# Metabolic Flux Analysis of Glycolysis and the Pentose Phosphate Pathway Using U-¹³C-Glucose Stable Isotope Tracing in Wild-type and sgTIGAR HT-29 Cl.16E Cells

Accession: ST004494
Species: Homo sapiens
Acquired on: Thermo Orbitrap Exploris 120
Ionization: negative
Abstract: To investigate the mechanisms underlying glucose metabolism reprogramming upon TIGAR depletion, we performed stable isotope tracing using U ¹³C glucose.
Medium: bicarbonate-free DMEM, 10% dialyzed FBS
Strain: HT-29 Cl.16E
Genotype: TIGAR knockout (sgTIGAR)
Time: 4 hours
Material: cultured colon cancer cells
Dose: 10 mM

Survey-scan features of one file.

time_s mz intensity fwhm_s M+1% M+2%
224 372.1289 4.5e6 3 - -
224 378.1423 3.9e6 3 - -
225 128.0353 2.4e6 3 - -
225 89.0244 3.9e6 3 5 -
225 395.1053 2.5e6 1 6 -
225 118.0510 2.0e6 1 6 4
225 141.0169 5.7e6 2 - -
227 141.0170 8.2e6 4 4 -
227 152.9959 2.1e6 2 4 -
229 648.8737 9.0e6 4 - -
229 550.8967 7.0e6 4 - -
229 353.9482 4.9e6 5 18 27
229 647.8792 3.6e6 4 - -
229 686.8109 2.2e6 7 - -
230 744.8529 1.2e7 4 20 50
230 940.8065 3.1e6 4 23 66
230 156.9909 1.1e8 5 4 8
230 352.9448 5.6e7 5 - -
230 450.9218 3.7e7 5 11 29
230 254.9679 2.3e7 5 - -
230 646.8757 2.1e7 4 - -
230 548.8989 2.0e7 4 14 -
230 354.9429 1.2e7 5 11 9
230 842.8297 7.3e6 4 19 55
230 141.0171 5.7e6 2 - -
230 256.9660 3.4e6 4 7 5
230 202.0788 2.8e6 5 15 -
231 630.9019 2.1e6 8 17 36
232 434.9479 2.9e6 9 - -
232 158.9890 8.1e6 4 - -
232 238.9939 2.1e6 10 8 -
233 336.9710 3.8e6 9 - -
234 141.0170 1.0e7 4 4 1
234 141.0170 9.4e6 1 5 1
236 141.0170 7.4e6 2 - -
237 141.0170 6.1e6 2 - -
239 141.0170 5.4e6 2 - -
241 130.0510 3.8e6 1 8 -
243 130.0510 8.7e6 3 5 1
243 135.0299 3.3e6 2 - -
